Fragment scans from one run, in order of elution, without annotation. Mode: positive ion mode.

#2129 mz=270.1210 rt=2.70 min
big peaks (50-100%): 136.0671 | mid-size peaks (15-50%): 137.0673 | small peaks (0-15%): 138.0662

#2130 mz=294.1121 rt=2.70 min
big peaks (50-100%): 136.0671 | small peaks (0-15%): 113.0433,137.0706,138.0728,73.0301

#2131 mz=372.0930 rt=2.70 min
big peaks (50-100%): 136.0671 | small peaks (0-15%): 191.0252

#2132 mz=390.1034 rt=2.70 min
big peaks (50-100%): 136.0671 | small peaks (0-15%): 97.0326,114.0662,137.0706,177.0060,191.0232,219.0180,237.0318,372.0846

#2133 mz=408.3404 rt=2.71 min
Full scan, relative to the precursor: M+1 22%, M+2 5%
big peaks (50-100%): 408.3396 | mid-size peaks (15-50%): 125.0033,86.0989,184.0794 | small peaks (0-15%): 60.0817,166.0684,136.0671,71.0773,112.0548,98.9902,80.9516,84.0766,137.0508,349.2674

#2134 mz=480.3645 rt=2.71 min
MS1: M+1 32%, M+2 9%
big peaks (50-100%): 480.3633 | mid-size peaks (15-50%): 104.1080,408.3424,86.0976 | small peaks (0-15%): 240.1055,184.0794,181.0356,339.3064,125.0018,60.0828,97.1005,111.1195,136.0638,166.0684,462.3621,56.0514,66.9851,69.9585,71.0761,82.9784,85.1016,109.9611,125.1401,151.8474,158.1069,198.0640,223.0673,245.2591,249.1546,284.1136,364.9542,366.3435,391.4390,472.5653,327.7265,330.7253

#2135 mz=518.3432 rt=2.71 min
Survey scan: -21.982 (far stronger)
big peaks (50-100%): 480.3663,459.2668 | mid-size peaks (15-50%): 518.3404,146.9825,184.0813,136.0638,313.2831,86.0963 | small peaks (0-15%): 104.1094,240.1033,268.1140,339.3116,82.9426,112.9029,132.1385,156.1181,159.0573,180.0932,181.0280,204.0781,234.8838,261.9982,377.3295,381.3230,456.0228,457.8493,462.5374,479.1873,341.3857,341.9624,342.7139,346.0495,348.0891,352.1572,353.2129,353.9793

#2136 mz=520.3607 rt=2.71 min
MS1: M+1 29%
big peaks (50-100%): 184.0775 | small peaks (0-15%): 520.3646,136.0638,86.0989

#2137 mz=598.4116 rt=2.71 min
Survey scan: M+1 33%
big peaks (50-100%): 598.4189,184.0775,104.1080 | small peaks (0-15%): 580.3875,86.0976,520.3613,262.0642,502.3523,258.1183,415.3413

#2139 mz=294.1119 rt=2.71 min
big peaks (50-100%): 136.0655 | small peaks (0-15%): 113.0433,137.0706

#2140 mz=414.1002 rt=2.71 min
big peaks (50-100%): 136.0655 | small peaks (0-15%): 294.1064,114.0707,219.0304,233.0437,354.0877,396.1214

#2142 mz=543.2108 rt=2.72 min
big peaks (50-100%): 136.0655,408.1522 | small peaks (0-15%): 390.1333,276.1025,543.2048,184.0832,350.1425,407.1505,360.1216,137.0689,294.1089

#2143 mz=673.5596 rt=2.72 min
big peaks (50-100%): 184.0794 | small peaks (0-15%): 673.5547,408.1578,104.1080,136.0737,655.5457

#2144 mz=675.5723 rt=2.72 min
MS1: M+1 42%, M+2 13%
big peaks (50-100%): 184.0794 | small peaks (0-15%): 675.5732

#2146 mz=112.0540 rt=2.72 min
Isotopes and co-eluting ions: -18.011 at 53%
big peaks (50-100%): 95.0289,67.0301 | mid-size peaks (15-50%): 68.0174,69.0471,82.0517,112.0564,40.0207,42.0251,52.0190,83.0553,84.0664,41.0407,46.9116,47.0551,47.9598,51.0254,52.9445,56.9578,57.9143,58.9196,61.0211,62.8917,65.9232,70.0456,78.0174,81.0453,82.8774,83.9504,85.9569,88.9984,93.9456,94.0601,97.9207,99.1106,101.0395,102.0350

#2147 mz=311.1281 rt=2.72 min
big peaks (50-100%): 136.0673 | small peaks (0-15%): 130.0661,151.0623,158.0611,294.0851,42.0561,57.0746,68.0452,75.0277,80.9530,82.0402,119.0364,121.1417,128.0449,132.8213,135.1148,140.0384,149.0996,156.0814,178.0735,180.0670,181.0679,185.0285,198.0860,209.1426,223.9899,228.8367,250.9862,256.9323,263.0186,276.1052,295.7866,300.3310,300.7793,225.0955,226.1911

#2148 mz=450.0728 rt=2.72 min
big peaks (50-100%): 136.0640 | small peaks (0-15%): 204.0743,268.1074,278.9850,48.9243,86.0951,98.9833,142.0429,149.0035,154.8216,180.1160,182.0886,200.9763,226.9908,238.0240,254.0883,312.8582,320.7274,321.2587,394.8055,405.2079,432.0585,441.2591,327.2792,328.4065,330.6643,331.0529,331.4007,331.6950,332.9427,334.2929,334.7941,340.8929,341.9524,346.7457,347.0624

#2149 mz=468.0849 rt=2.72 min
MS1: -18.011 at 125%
big peaks (50-100%): 136.0673 | small peaks (0-15%): 100.1388,104.1110,184.0739,313.2810,327.2869,58.0619,66.0054,80.9504,86.0990,95.8568,97.0341,114.0693,124.9988,126.0868,174.1069,181.0225,247.0232,248.0669,278.2296,278.6916,355.6660,372.0958,389.3014,396.8466,424.0336,446.4999,450.0706,346.7143,348.0895,349.0262,349.4017,349.7617,350.1955,350.7507,352.2525

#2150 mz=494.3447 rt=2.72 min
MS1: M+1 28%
big peaks (50-100%): 184.0796

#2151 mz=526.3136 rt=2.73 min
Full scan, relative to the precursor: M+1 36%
big peaks (50-100%): 184.0796 | mid-size peaks (15-50%): 385.2910 | small peaks (0-15%): 104.1110,311.2719,494.3496,86.1003,105.0740,107.0874,185.0858,186.0891,476.3250

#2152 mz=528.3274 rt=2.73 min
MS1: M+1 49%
big peaks (50-100%): 387.3047 | mid-size peaks (15-50%): 385.2855 | small peaks (0-15%): 136.0689,526.4128,309.9591,425.1688,500.2950,48.9272,70.0691,72.0702,91.0559,93.0704,120.0136,121.1030,138.1720,145.1026,184.0872,185.0839,189.1053,192.1030,221.7764,245.0437,280.0658,282.2833,299.1145,356.2997,369.2170,370.1708,373.2570,384.1003,386.2461,396.0323,401.0656,403.4841,404.6961,429.3577

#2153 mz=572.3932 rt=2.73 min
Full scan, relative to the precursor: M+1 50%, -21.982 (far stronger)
big peaks (50-100%): 104.1095,262.0690,572.3884,136.0673 | mid-size peaks (15-50%): 184.0815,513.3106,387.3019 | small peaks (0-15%): 137.0707,177.0118,554.3925,69.0132,81.0225,86.0990,134.1202,149.0121,167.1588,185.0858,186.0814,232.1737,237.2182,271.8575,273.0475,294.1236,303.7774,354.9587,355.9602,358.8509,359.9673,367.0140,400.7448,400.9756,407.1425,440.0142,442.9109,452.8985,476.0489

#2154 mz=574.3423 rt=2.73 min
big peaks (50-100%): 262.0599 | mid-size peaks (15-50%): 184.0815,104.1110,136.0673,556.4194,572.3850 | small peaks (0-15%): 186.0833,258.1208,515.3250,516.3367,92.9363,106.1166,114.8993,117.1047,124.9406,137.0461,138.0746,199.1654,208.9963,216.2132,220.0010,236.1047,253.3003,264.0612,293.2157,300.9963,301.1938,321.1403,331.0247,337.2440,340.7216,357.8932,371.2613,390.2919,398.6853,411.4100

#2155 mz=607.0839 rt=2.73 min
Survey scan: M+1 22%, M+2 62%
big peaks (50-100%): 184.0815,104.1067,262.0622 | mid-size peaks (15-50%): 60.0807,412.2399,574.3806,44.9063,65.0078,105.1143,136.0673,174.8346,249.0706,267.0223,277.1219,303.1384,303.7137,410.7176,421.3868,424.3954,427.9698,462.4865,494.3434,503.5001,547.2449,549.0513,571.3667,577.1424,578.0476,589.4086,392.7585,452.7609,457.9550,460.1833,460.9645,461.3477,462.7948

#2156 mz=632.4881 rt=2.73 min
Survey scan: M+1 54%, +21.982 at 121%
big peaks (50-100%): 632.4935 | mid-size peaks (15-50%): 104.1052,184.0796 | small peaks (0-15%): 191.8109,297.8253,572.3951,607.4781,614.4778,68.9840,94.0260,118.9766,137.0526,139.0771,143.9571,172.0436,183.0058,185.0724,194.1145,208.9028,226.8066,255.2657,260.0481,261.8643,265.8341,267.1326,300.8573,336.2177,336.4135,363.2517,375.7455,380.4649,398.6909,399.9603,425.1920,431.9271,435.8204

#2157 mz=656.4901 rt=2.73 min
big peaks (50-100%): 632.4829 | mid-size peaks (15-50%): 44.0002,46.9116,48.9675,80.9530,86.0990,99.9617,104.1124,104.8853,113.8667,125.0098,153.9642,184.0853,241.0649,248.1355,326.7354,344.6918,375.3098,379.1749,415.3646,428.1530,435.4831,498.5518,523.3508,558.5995,573.7778,577.1694,579.9854,581.0012,615.8931,638.4453,652.0428,454.5090,456.3445,460.1954,460.4336

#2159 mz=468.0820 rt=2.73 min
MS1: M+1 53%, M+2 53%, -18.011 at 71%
big peaks (50-100%): 136.0673 | mid-size peaks (15-50%): 327.3072 | small peaks (0-15%): 184.0872,452.0316,468.0886,86.0964,104.1153,125.1088,137.0625,156.8549,171.8040,178.0848,199.0167,205.0573,255.0614,268.2685,286.1452,336.0321,343.0500,356.9473,387.1719,438.0501,443.8164,465.8716,330.8611,335.7462,337.2440,338.2203,339.3352,340.3690,341.4043,342.2695,342.4151,342.7351,347.0519,349.0052

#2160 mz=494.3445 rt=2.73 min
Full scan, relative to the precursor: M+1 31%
big peaks (50-100%): 184.0796

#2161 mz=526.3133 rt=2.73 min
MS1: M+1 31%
big peaks (50-100%): 184.0796 | mid-size peaks (15-50%): 385.2883 | small peaks (0-15%): 494.3434,104.1095,185.0839,311.2719

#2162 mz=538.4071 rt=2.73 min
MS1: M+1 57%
big peaks (50-100%): 104.1124,184.0796,538.4011 | mid-size peaks (15-50%): 520.3940,385.2993 | small peaks (0-15%): 147.0696,281.0592,283.0536,526.3838,282.0661,355.3347,417.0534,505.1286,72.9653,82.0135,86.1029,105.1129,117.1199,125.0019,136.0656,184.8660,185.0916,186.2252,188.1306,188.9507,193.8777,210.9513,223.0696,286.8755,306.7854,311.7928,327.9839,328.9416,342.4255,343.0213,343.3181

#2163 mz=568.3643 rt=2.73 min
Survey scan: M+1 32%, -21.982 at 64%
big peaks (50-100%): 184.0796,104.1081,568.3674 | small peaks (0-15%): 550.3463,538.4207,86.0990,505.1191,520.4068

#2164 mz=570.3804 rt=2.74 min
big peaks (50-100%): 184.0815 | mid-size peaks (15-50%): 570.3727,104.1095,568.3708 | small peaks (0-15%): 86.0990,552.3725,89.0607,136.0640,258.1343,484.5310,510.3061,550.3496,60.0817,69.9433,105.1143,114.8843,138.9810,182.8119,260.0277,278.2859,286.0240,312.1303,312.2595,361.2029,371.2532,374.0829,380.8790,381.7022,390.6641,447.2694,471.4484,496.3765,510.4680,511.2685,528.5851,553.4531

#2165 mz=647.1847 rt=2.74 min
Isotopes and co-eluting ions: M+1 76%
big peaks (50-100%): 512.1332,184.0796,136.0656 | small peaks (0-15%): 570.3828,511.1446,369.1738

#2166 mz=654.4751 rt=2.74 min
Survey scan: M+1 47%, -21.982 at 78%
big peaks (50-100%): 654.4781,184.0796 | mid-size peaks (15-50%): 104.1110,512.1205 | small peaks (0-15%): 136.0623,636.4760,362.1089,630.9499,157.1701,171.9680,174.1885,194.0656,209.0105,210.0989,214.7814,225.1820,243.7650,249.8675,250.0786,251.9378,255.8926,263.8124,324.3240,326.3037,342.0460,343.9538,344.0998,347.9138,348.7191,353.7312,361.0987,364.3883,370.4224,397.1434,402.7758,411.2989

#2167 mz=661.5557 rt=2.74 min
big peaks (50-100%): 184.0815 | mid-size peaks (15-50%): 654.4781 | small peaks (0-15%): 661.5584,104.1081,124.1094,409.2493,546.2624,125.0098,134.0665,185.9453,189.1459,196.0795,225.9777,255.8633,274.1564,317.8596,323.2341,324.7265,327.1674,336.1223,336.6868,340.9655,346.7143,347.1985,349.8616,356.8570,360.2100,432.2659,440.1056,452.2527,491.9559,495.9664,496.4736,500.2007,501.5216,512.8363

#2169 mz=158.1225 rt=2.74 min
big peaks (50-100%): 130.0692 | mid-size peaks (15-50%): 70.0667,77.0435,103.0596,69.0727,112.9179,122.1289,125.9921,148.1315,154.9754,40.0216,41.0163,45.0165,49.9211,52.0159,58.9887,59.9108,60.9004,68.0985,71.9926,72.9425,74.9376,113.1390,115.0529,116.0667,116.9541,120.0212,127.9446,128.0543,129.9010,130.8349,131.0713,131.8624,132.9313,134.9269,136.0540

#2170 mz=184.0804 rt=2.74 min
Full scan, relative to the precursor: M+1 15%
big peaks (50-100%): 86.0963,98.9860,125.0002 | mid-size peaks (15-50%): 40.9821,42.0315,67.0346,79.0611,81.0452,98.0987,101.9767,111.0322,121.0457,126.9593,128.0575,138.8385,156.0743,170.8216,45.0325,46.9327,55.0563,129.1237,133.9834,137.8698,139.0472,140.0899,142.9454,145.8347,146.1897,147.8716,150.1119,151.0017,152.8309,154.9001,155.0016,155.1364,157.8950

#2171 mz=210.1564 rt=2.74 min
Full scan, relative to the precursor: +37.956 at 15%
big peaks (50-100%): 59.0513,123.0189,74.9364,81.0731,115.9607,137.0509,165.1045 | mid-size peaks (15-50%): 57.0363,69.0727,70.0679,71.0489,73.9494,74.0981,88.0832,91.9619,98.0347,100.0797,106.0890,122.0389,147.0609,149.0531,150.0637,168.0557,143.1588,146.0690,148.8713,151.0225,153.1021,154.8739,157.0361,158.1017,159.0644,160.7955,162.9967,163.8447,165.9308

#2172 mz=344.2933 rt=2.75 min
big peaks (50-100%): 85.0316 | mid-size peaks (15-50%): 98.9874,60.0850,72.0832,86.1015,136.0671,271.1209,327.0909 | small peaks (0-15%): 57.0692,71.0868,83.1065,94.0287,100.0754,100.9433,106.9434,112.8940,133.0967,144.1003,159.0414,174.0678,174.9980,183.1806,185.1717,208.2471,210.0967,231.1105,234.1005,245.1557,266.8040,276.0372,285.2281,286.3185,292.0566,297.1197,299.2528,308.2737

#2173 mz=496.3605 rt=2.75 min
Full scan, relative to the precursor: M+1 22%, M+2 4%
big peaks (50-100%): 184.0794 | small peaks (0-15%): 185.0838,86.0976,186.0831,496.3542

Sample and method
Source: Homo sapiens
Mass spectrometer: ABI Sciex 6600 TripleTOF
Sample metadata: strain: MCF-7; material: breast cancer cells; genotype: YEATS7 knockdown; chromatography: Reversed phase; ACQUITY UPLC BEH Amide (100 x 2.1mm,1.7um); sample source: MCF-7 cell
Title: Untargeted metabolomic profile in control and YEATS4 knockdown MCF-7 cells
